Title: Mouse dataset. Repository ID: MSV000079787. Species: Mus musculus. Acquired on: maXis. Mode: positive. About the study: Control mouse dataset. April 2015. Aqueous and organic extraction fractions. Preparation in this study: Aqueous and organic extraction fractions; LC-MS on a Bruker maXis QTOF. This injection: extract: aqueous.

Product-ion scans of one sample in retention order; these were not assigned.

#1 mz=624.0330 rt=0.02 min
622.0287 100
540.0039 11
477.9892 5
558.0139 5

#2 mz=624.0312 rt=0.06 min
622.0281 100
540.0047 13
477.9868 6
558.0154 4

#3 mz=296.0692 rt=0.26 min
104.1087 100
236.9950 34
222.0331 17
136.0611 13
105.1051 12
226.9820 8
163.9719 8
205.0734 8
217.0307 8
156.0218 8
198.8792 7
228.0838 7
169.9870 7
176.9243 7
124.9992 7
176.0808 7
146.9834 7
189.1168 6

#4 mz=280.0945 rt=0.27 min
221.0202 100
104.1086 21
222.0228 14
280.0915 8
162.1158 8
146.9858 5
210.0221 5
130.0150 5
254.0782 4
198.9398 4
103.0379 4
132.0746 4
140.0834 4

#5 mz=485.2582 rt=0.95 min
188.0693 100
146.0605 33
166.0849 33
281.1115 26
175.0843 25
235.1042 25
205.0942 24
246.0743 23
200.0632 21
263.1006 20
183.1136 20
120.0785 19
196.1390 19
189.0685 18
129.0993 18
261.0256 17
282.1451 16
309.0966 16

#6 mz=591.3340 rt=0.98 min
485.2590 100
485.7605 51
436.7288 38
437.2281 24
281.1086 17
185.1655 15
486.2629 15
244.1254 14
166.0850 13
379.6917 13
221.0908 12
486.7724 12
186.1664 11
518.3081 11
237.1243 11
129.1045 11
126.0531 10
226.1161 10

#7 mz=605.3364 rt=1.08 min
605.3326 100
277.1169 73
499.2581 53
499.7597 51
491.2454 45
185.1628 43
442.2236 41
295.1654 38
166.0856 38
278.1089 36
490.7361 32
450.7273 32
182.0798 32
120.0800 27
451.2365 27
175.1179 26
213.1557 22
136.0605 22

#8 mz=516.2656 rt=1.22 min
332.1427 100
185.0894 52
235.0886 50
157.0965 47
157.1304 22
296.1232 22
185.1637 22
367.1712 20
188.1091 20
185.1297 20
237.1296 19
136.0719 19
181.0802 19
215.1335 19
499.2674 18
434.0550 17
402.7468 17
158.0989 17

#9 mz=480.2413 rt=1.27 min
480.2415 100
436.2101 22
265.1088 17
437.2307 17
437.2033 16
110.0697 16
120.0755 14
129.1008 13
256.1182 13
329.1330 13
227.1012 12
419.1857 12
462.2269 12
344.1310 12
136.0770 12
166.0609 12
259.0711 10
351.1236 10

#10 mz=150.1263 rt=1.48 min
135.1049 100
150.1276 60
134.0952 41
129.8414 9
136.1053 8
129.0556 8
120.0776 8
119.0776 8
133.0747 8
105.0568 7
106.0638 7
107.0799 7
120.0939 7
100.9566 6
101.1406 6
134.0615 6
96.9341 6
114.9638 4

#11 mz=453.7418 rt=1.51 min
258.1384 100
453.7406 46
222.1433 37
244.1384 35
255.1058 30
372.2099 30
193.1195 29
426.2673 29
199.1181 28
112.0880 27
183.1541 27
349.2094 27
261.1703 26
383.2123 26
349.7027 25
120.0811 24
238.0695 24
358.2148 24

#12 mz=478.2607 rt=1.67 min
478.2618 100
280.1264 13
171.0762 4
242.1513 4
188.0627 3
169.0958 3
240.1349 3
326.1524 3
129.0969 3
166.0891 3
171.1153 3
243.0410 2
235.1192 2
195.0868 2
302.1013 2
389.1751 2
213.1640 2
360.2026 2

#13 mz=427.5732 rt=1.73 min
185.1633 100
355.1606 73
226.1162 50
246.1579 48
130.0509 47
120.0961 46
129.1021 46
197.1288 45
357.1852 44
368.1949 43
212.0984 43
309.1725 43
143.1151 42
166.0818 42
327.1272 42
265.1395 41
219.0790 40
213.1573 40

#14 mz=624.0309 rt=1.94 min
622.0286 100
540.0045 13
558.0169 5
477.9900 5

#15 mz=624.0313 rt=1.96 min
622.0291 100
540.0059 15
477.9869 6
558.0153 5
475.9943 5

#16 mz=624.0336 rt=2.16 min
622.0280 100
540.0041 12
477.9899 5
558.0142 4

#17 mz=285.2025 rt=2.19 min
253.1644 100
129.1008 39
194.1194 25
270.1892 23
254.1685 18
185.1020 16
228.1798 15
130.0860 14
236.1395 13
212.1534 12
183.1502 11
211.1473 10
140.0811 9
186.1076 9
157.1056 9
115.0885 8
209.0637 8
112.0874 7

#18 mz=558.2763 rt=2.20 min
374.1513 100
227.1015 69
375.1567 51
259.0933 35
199.1087 25
260.0886 21
277.1046 20
356.1446 20
427.1790 16
157.1328 14
278.1087 14
302.1362 14
229.0867 13
540.5951 13
242.1515 13
218.0896 12
156.1148 12
209.1471 11

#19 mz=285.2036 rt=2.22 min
253.1645 100
185.1025 39
129.1004 32
194.1145 25
143.0823 23
211.1453 22
183.1475 19
228.1769 16
125.0706 14
254.1697 13
115.0883 11
112.0868 11
257.1953 11
275.2029 11
271.1882 10
224.1225 10
256.1720 10
126.0560 10

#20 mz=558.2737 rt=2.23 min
374.1540 100
199.1060 46
259.0920 34
227.1011 31
375.1566 26
323.1704 13
556.2456 12
226.1550 11
137.0809 11
183.1472 10
229.1197 10
260.0924 10
498.2738 10
411.2145 10
126.0773 9
337.9949 9
423.0549 9
272.1615 8

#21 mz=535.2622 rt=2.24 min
535.2612 100
289.1288 46
388.1982 21
208.0807 17
102.0534 16
240.1042 16
475.2478 16
219.1504 16
444.2175 16
129.1009 15
246.0851 15
314.1996 14
421.1495 13
115.0858 13
120.0787 13
331.9520 12
469.2159 12
406.9677 12

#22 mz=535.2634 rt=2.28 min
535.2654 100
129.1004 23
249.1605 22
217.0789 19
120.0799 17
289.1249 16
136.0692 16
475.2535 15
170.0600 15
214.1124 15
240.0968 15
185.0942 13
241.0798 11
126.0603 11
491.2361 11
207.1124 11
369.0499 11
462.2292 11

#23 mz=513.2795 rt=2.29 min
267.1422 100
170.0935 69
120.0807 39
185.0888 36
136.0752 32
350.9485 26
213.1277 24
281.9734 24
126.0511 23
112.0842 22
410.2181 22
342.1568 20
467.7240 20
280.1750 19
217.0972 18
358.1715 18
171.1049 18
467.2231 17

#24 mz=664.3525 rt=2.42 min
622.0257 100
185.1286 21
226.1165 20
418.1922 20
234.1044 20
219.1425 17
147.0732 14
321.1489 14
170.0444 13
247.1368 13
496.2530 13
240.0964 13
351.1291 12
217.0831 12
187.1017 12
380.2014 12
603.8613 12
362.1735 12

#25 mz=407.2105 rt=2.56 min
120.0810 100
136.0756 65
129.1034 64
110.0735 44
248.1656 27
141.1056 26
341.2294 25
169.0967 21
165.0528 21
191.1166 20
227.1030 20
222.1283 20
155.1140 19
158.0887 19
131.0786 19
345.2101 19
171.1140 18
371.2220 18

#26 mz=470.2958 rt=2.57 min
258.1434 100
161.0918 82
144.0647 32
241.1170 17
259.1483 14
129.1022 11
185.1624 11
136.0735 9
110.0723 6
115.0875 6
213.1291 5
120.0800 5
195.0755 5
101.0720 4
240.1341 4
137.0759 4
195.1157 4
145.0687 4

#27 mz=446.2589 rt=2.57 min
228.1299 100
183.1120 80
129.1016 75
173.1272 68
202.0814 52
219.1321 49
174.0867 48
200.1383 44
201.1233 38
169.0969 38
270.1417 37
315.1662 35
136.0766 34
212.1107 34
120.0815 32
138.1070 31
110.0712 30
360.1539 29

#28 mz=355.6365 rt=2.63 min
268.1127 100
291.1155 39
213.0954 31
194.1160 28
217.0937 24
129.1022 23
282.1059 23
110.0694 19
227.0966 16
195.0829 16
120.0804 14
259.1069 13
327.1301 12
245.1136 12
174.0725 12
241.0619 12
201.1205 12
141.0644 12

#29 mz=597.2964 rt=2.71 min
171.1485 100
120.0794 59
199.1445 56
136.0763 45
129.1031 38
157.1316 36
155.0798 33
216.0966 30
166.0930 30
497.2875 27
358.2216 26
350.7100 25
244.0950 25
278.1193 25
121.0796 25
539.2826 23
280.1369 23
175.1176 22

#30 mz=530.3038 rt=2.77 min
129.1027 100
346.1557 70
201.1244 55
249.1062 50
169.1358 48
136.0731 47
225.0991 47
185.0922 42
255.1397 42
211.1146 41
130.0508 41
235.1095 40
120.0805 38
159.0776 37
110.0732 37
137.0769 36
207.1130 36
102.0530 34

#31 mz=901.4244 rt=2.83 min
385.2443 100
901.4209 60
197.1272 38
517.1867 35
812.3775 33
713.3099 31
386.2486 26
296.1947 24
216.0969 21
169.1333 19
388.1468 18
714.3118 17
795.3494 17
518.1929 13
499.1768 13
571.2322 12
696.2845 10
189.1222 10

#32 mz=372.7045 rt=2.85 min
110.0713 100
249.0983 54
221.1025 48
176.0819 30
220.1184 29
129.1015 24
248.1123 21
166.0951 21
120.0794 18
136.0768 14
156.0785 13
185.1630 12
204.0732 11
166.0605 11
132.0800 10
209.1001 10
222.1076 9
266.1200 9

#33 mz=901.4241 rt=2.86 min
901.4255 100
385.2430 91
197.1276 40
713.3065 36
517.1873 35
216.0984 23
812.3787 23
169.1324 22
296.1964 22
813.3817 21
795.3495 21
614.2402 19
386.2461 17
499.1771 15
796.3496 14
371.1204 13
388.1456 12
500.1665 12

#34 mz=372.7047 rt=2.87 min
110.0712 100
221.1028 49
129.1016 49
249.0988 48
120.0790 36
176.0820 36
220.1206 35
185.1629 28
239.1146 24
291.1609 20
166.0919 18
193.1080 17
195.0880 17
248.1156 17
159.0956 17
267.1299 17
129.0646 16
295.0945 15

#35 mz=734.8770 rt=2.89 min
734.8813 100
158.0923 12
186.0871 12
726.8661 11
726.3700 11
299.1714 11
677.8740 11
136.0739 11
110.0716 10
185.1596 10
268.1426 9
677.3722 9
389.1591 8
243.1063 8
239.1170 8
520.2325 7
452.1788 7
201.0876 7

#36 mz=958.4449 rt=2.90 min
385.2439 100
958.4449 84
574.2083 59
197.1268 39
869.4005 38
770.3312 25
296.1958 23
229.0925 21
557.1844 19
473.1612 19
486.2920 19
386.2447 18
575.2113 16
169.1319 15
870.3966 15
852.3691 14
189.1199 13
556.1979 12

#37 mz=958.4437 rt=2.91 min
385.2438 100
958.4448 65
574.2090 56
869.3989 31
197.1283 31
229.0933 23
386.2480 23
473.1629 20
358.1348 19
770.3308 18
296.1940 17
557.1854 17
575.2133 17
169.1330 14
753.3031 12
486.2922 12
870.3978 12
852.3694 11

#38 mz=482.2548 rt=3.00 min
129.1018 100
136.0744 47
110.0708 45
227.1023 42
199.1080 30
155.0814 25
245.0756 23
440.2731 22
423.2411 20
175.1167 19
411.2445 19
173.1257 19
242.1120 19
157.0982 19
185.0950 18
303.2106 18
312.1761 18
252.1422 16

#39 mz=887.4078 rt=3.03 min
314.2053 100
574.2082 79
229.0918 48
887.4026 47
358.1352 40
473.1623 39
575.2061 28
556.1984 27
315.2071 26
415.2537 23
341.1132 23
197.1304 22
671.2570 21
298.1768 18
557.1827 17
439.1096 17
539.1645 16
770.3242 15

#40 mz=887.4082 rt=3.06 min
574.2108 100
314.2080 92
887.4044 49
229.0925 34
358.1380 30
197.1259 30
473.1681 29
415.2539 27
234.1040 25
101.0726 25
341.1067 24
169.1344 23
129.1038 22
556.1970 21
532.2840 20
359.1331 19
120.0798 18
659.3192 18

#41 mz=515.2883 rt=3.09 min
389.1928 100
279.1628 89
171.1481 85
110.0711 57
361.1964 46
292.1415 44
247.1273 44
197.1268 40
169.1329 35
264.1442 28
293.1563 26
443.2499 26
460.2631 23
199.1430 23
390.1950 22
148.0591 21
416.2234 21
129.1017 18

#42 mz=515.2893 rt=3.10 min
389.1922 100
171.1484 73
279.1621 62
292.1399 48
110.0711 48
361.1978 48
169.1330 32
416.2205 30
247.1285 29
197.1286 29
293.1572 27
264.1433 26
148.0607 25
390.1972 20
443.2486 19
162.1022 18
129.1014 18
199.1429 18

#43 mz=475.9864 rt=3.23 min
110.0713 100
120.0796 57
129.1015 38
296.1335 27
209.1014 27
169.0967 23
248.1111 20
284.1256 19
141.1015 18
181.1060 18
235.1093 16
225.0947 16
136.0796 16
405.1993 16
247.1305 15
275.1233 15
130.0861 15
147.1134 15

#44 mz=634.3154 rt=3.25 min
110.0719 100
136.0757 100
129.1006 82
120.0811 78
296.1353 73
227.1127 54
433.1884 52
262.1432 51
403.1902 43
209.1016 42
469.2593 41
156.0782 39
215.1424 39
243.1114 38
387.1966 37
479.2644 34
284.1236 33
200.1416 32

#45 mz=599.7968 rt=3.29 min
129.1015 100
104.0529 95
136.0747 93
110.0715 56
113.0717 53
147.0435 48
543.2635 47
189.0681 47
129.0657 44
120.0803 43
193.0969 40
415.2114 40
115.0857 39
365.1927 38
389.6830 38
216.0900 37
254.1616 36
445.2341 36

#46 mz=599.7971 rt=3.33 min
129.1008 100
255.0641 58
120.0812 38
169.0954 36
136.0747 34
104.0530 32
155.0804 31
187.1398 25
189.0718 25
198.1211 21
226.1210 20
200.1353 20
225.0971 19
171.0753 19
227.0974 18
242.1861 18
254.1580 18
145.0614 17

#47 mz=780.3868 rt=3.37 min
369.1508 100
468.2191 88
186.0865 72
387.1609 58
486.2294 55
300.1290 36
599.3121 35
469.2137 33
283.1391 24
301.1480 23
440.2235 23
354.1768 23
352.1255 22
441.2104 22
451.1898 21
458.2329 20
780.3833 19
370.1495 19

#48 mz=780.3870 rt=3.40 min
369.1498 100
468.2185 99
387.1621 74
486.2314 65
186.0869 61
301.1494 37
458.2331 36
300.1323 35
440.2273 31
599.3130 31
469.2142 30
136.0753 26
354.1748 24
441.2079 23
255.0645 22
582.2860 22
283.1409 21
129.1002 21

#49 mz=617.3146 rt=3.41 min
101.0705 100
129.1028 99
136.0743 96
216.0975 79
129.0653 76
110.0703 55
233.1274 50
407.1892 48
171.0766 46
309.1214 44
201.1219 42
195.0742 40
181.0571 40
326.1483 40
239.1091 38
105.0642 38
155.0818 38
237.1343 36

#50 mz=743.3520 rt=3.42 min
171.1478 100
199.1425 97
120.0798 93
293.1107 70
182.0805 52
588.2919 43
136.0756 39
247.1061 32
277.1168 29
653.3091 27
716.3350 24
165.0533 22
129.1010 21
712.4064 21
311.1209 18
270.1778 17
588.7918 17
717.3321 17

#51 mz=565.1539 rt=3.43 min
409.0892 100
391.0803 92
379.0789 78
511.1209 67
427.0999 62
337.0712 51
349.0678 49
325.0706 49
307.0591 34
481.1114 33
403.0793 33
129.1006 32
433.0913 31
355.0802 30
295.0586 29
439.1012 28
457.1105 26
361.0693 25

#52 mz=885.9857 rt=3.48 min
885.9857 100
771.4390 33
707.4052 30
770.9286 27
828.4509 27
136.0765 24
827.9532 22
497.3245 22
884.4739 22
213.0851 21
110.0702 20
115.0846 19
871.4304 18
712.8849 18
707.8877 18
771.9346 18
877.4745 18
481.2426 17

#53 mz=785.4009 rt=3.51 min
374.1547 100
299.1703 61
228.1341 23
227.1012 18
375.1585 14
412.2543 14
785.4026 12
300.1736 12
356.1448 8
487.2376 7
277.1027 7
199.1060 7
384.2559 6
229.1362 5
259.0905 5
396.2251 4
367.2365 4

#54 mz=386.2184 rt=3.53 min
120.0808 100
197.1279 97
102.0547 87
112.0867 83
253.1635 74
159.0760 70
279.1580 65
129.1040 59
145.0598 58
254.1580 53
292.1915 52
110.0714 51
302.0981 50
187.0701 47
132.1013 46
127.0510 45
334.1783 45
292.6856 44

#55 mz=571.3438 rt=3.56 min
288.1549 100
199.1072 34
191.1020 32
185.1281 31
171.1124 21
289.1568 15
157.1338 11
270.1440 7
387.2220 6

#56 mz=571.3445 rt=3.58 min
288.1550 100
199.1077 46
185.1282 43
191.1018 41
171.1121 31
157.1329 18
289.1573 15
387.2210 8
270.1431 8
129.1017 8
201.0853 6
192.1048 6
200.1106 5
186.1301 5
173.0927 5

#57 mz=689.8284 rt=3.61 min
293.1140 100
129.1011 81
182.0801 72
136.0754 66
171.1488 65
247.1074 50
199.1439 44
165.0538 36
102.0548 36
294.1160 35
226.1164 31
110.0723 29
372.1559 26
244.0930 25
213.0878 25
311.1255 25
329.1464 24
300.1548 24

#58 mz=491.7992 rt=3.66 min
173.1276 100
129.1023 90
183.1486 80
201.1215 52
128.1069 51
456.2799 49
171.1124 40
246.1430 38
211.1435 37
391.7419 33
212.0912 32
327.2012 30
325.1854 28
229.1171 27
230.1484 27
255.1755 27
199.1060 24
326.1743 24

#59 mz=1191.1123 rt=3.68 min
129.1019 100
1191.1178 85
226.1186 39
1188.6102 33
244.1268 30
1187.8461 30
1188.0924 29
344.1264 24
245.1287 22
289.1398 21
1092.5818 21
1187.3499 20
1123.3257 19
1071.2413 19
1150.5942 19
227.1197 19
1189.6006 18
130.1040 18

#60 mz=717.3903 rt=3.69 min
505.2403 100
226.1185 83
506.2433 30
340.1600 29
488.2142 24
198.1223 18
341.1480 16
280.1284 12
408.1881 10
390.1769 8
129.1022 7
460.2212 7
227.1211 7
391.1660 7
115.0866 6
263.1015 5
507.2432 5
166.0860 5
